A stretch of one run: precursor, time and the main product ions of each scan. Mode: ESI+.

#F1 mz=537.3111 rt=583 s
- 105.068,15
- 127.072,7
- 163.144,7
- 172.862,8
- 175.069,8
- 207.024,8
- 225.077,9
- 254.998,8
- 262.854,7
- 263.960,7
- 281.296,9
- 282.279,100
- 299.305,36
- 363.788,19
- 379.787,12
- 401.105,8
- 408.790,22
- 479.269,77
- 493.301,7
- 497.281,10
- 503.765,7
- 537.307,66

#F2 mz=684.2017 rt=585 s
- 73.045,19
- 133.083,15
- 147.064,54
- 149.074,11
- 207.032,35
- 221.084,97
- 267.997,19
- 281.052,27
- 285.015,15
- 299.058,11
- 341.016,100
- 343.013,28
- 344.014,12
- 355.069,59
- 357.071,12
- 359.035,11
- 401.980,12
- 415.030,14
- 429.084,67
- 489.056,15
- 496.262,12
- 607.419,11

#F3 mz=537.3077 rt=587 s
- 71.085,8
- 123.116,12
- 184.889,9
- 185.009,7
- 239.237,8
- 281.294,22
- 282.279,100
- 283.283,8
- 299.304,29
- 318.790,19
- 361.792,8
- 363.791,28
- 406.340,7
- 408.785,26
- 427.237,7
- 453.785,10
- 479.265,32
- 483.303,8
- 495.260,7
- 520.361,9
- 535.500,9
- 537.312,24

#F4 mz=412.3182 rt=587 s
- 112.118,4
- 125.130,3
- 132.104,3
- 153.127,3
- 177.164,4
- 209.227,4
- 216.918,3
- 225.089,4
- 271.156,4
- 283.249,3
- 301.141,7
- 351.258,4
- 353.264,4
- 357.255,4
- 366.370,4
- 370.773,4
- 379.775,7
- 389.294,5
- 409.046,10
- 409.256,10
- 410.142,4
- 412.321,100

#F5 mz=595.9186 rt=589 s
- 89.058,73
- 133.086,99
- 144.077,79
- 166.089,100
- 177.112,79
- 188.104,30
- 210.118,28
- 232.131,53
- 309.329,30
- 327.336,74
- 333.192,26
- 353.917,29
- 374.739,26
- 377.216,58
- 527.292,31
- 537.310,37
- 559.284,29
- 587.415,43
- 592.326,75
- 593.339,43
- 593.591,66
- 595.910,58

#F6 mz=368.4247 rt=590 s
- 60.081,2
- 135.114,2
- 185.041,8
- 186.047,2
- 204.013,1
- 217.012,2
- 261.071,3
- 294.053,19
- 309.038,1
- 324.324,3
- 365.138,1
- 368.423,100

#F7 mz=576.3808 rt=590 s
- 89.058,7
- 102.066,2
- 133.085,8
- 144.075,3
- 166.089,5
- 177.113,4
- 188.104,8
- 221.138,3
- 243.119,2
- 249.165,2
- 275.095,2
- 276.149,2
- 287.148,2
- 299.175,2
- 421.240,2
- 439.244,3
- 479.266,2
- 537.309,12
- 573.498,4
- 573.899,3
- 574.440,3
- 576.384,100

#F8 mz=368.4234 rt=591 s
- 60.077,2
- 97.100,2
- 147.121,1
- 175.073,1
- 185.041,11
- 196.028,1
- 217.020,1
- 228.030,1
- 262.076,2
- 294.051,12
- 324.321,4
- 350.217,1
- 365.180,1
- 368.425,100

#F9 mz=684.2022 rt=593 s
- 73.045,17
- 147.065,39
- 207.031,30
- 208.032,6
- 221.084,46
- 223.082,8
- 266.998,24
- 281.050,29
- 297.098,6
- 326.982,6
- 341.017,100
- 342.019,25
- 343.016,10
- 355.070,43
- 357.067,7
- 359.027,10
- 400.986,8
- 403.988,5
- 429.089,32
- 431.093,10
- 489.050,6
- 495.266,6

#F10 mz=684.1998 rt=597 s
- 73.045,9
- 147.065,34
- 207.030,21
- 209.029,8
- 221.084,69
- 222.087,18
- 225.047,6
- 239.093,6
- 266.995,19
- 268.000,7
- 281.052,28
- 341.017,100
- 342.019,44
- 355.071,52
- 357.070,22
- 359.031,8
- 400.983,12
- 402.979,8
- 429.089,73
- 430.087,40
- 432.086,10
- 475.008,9

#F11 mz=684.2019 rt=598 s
- 73.045,15
- 147.065,34
- 207.032,34
- 221.084,84
- 223.084,10
- 225.045,5
- 239.097,9
- 266.999,20
- 268.994,11
- 281.051,35
- 295.103,11
- 324.984,5
- 341.016,100
- 355.070,65
- 359.026,5
- 400.984,19
- 417.032,4
- 429.087,51
- 475.000,4
- 489.054,7
- 607.394,5
- 684.203,7

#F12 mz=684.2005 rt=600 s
- 73.045,11
- 147.066,49
- 149.062,8
- 207.032,49
- 221.084,62
- 225.045,9
- 266.999,31
- 268.995,5
- 281.050,31
- 283.048,11
- 295.101,8
- 324.988,7
- 341.017,100
- 343.017,28
- 355.069,58
- 356.070,22
- 359.028,12
- 400.984,17
- 429.089,64
- 431.086,27
- 495.263,7
- 684.209,8

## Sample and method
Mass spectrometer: impact
Preparation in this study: Cultures extracted with 1:1 ethyl acetate/methanol, dried, resuspended in methanol with glycocholic acid, diluted 10-fold. Bruker Maxis II qTOF, Agilent UPLC, Kinetex C18, 9 min water-acetonitrile gradient with 0.1% formic acid, positive mode data-dependent MS/MS.
Run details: run type: standard
Project: Porcine Gastric Mucin Impacts Pseudomonas aeruginosa Chemotype
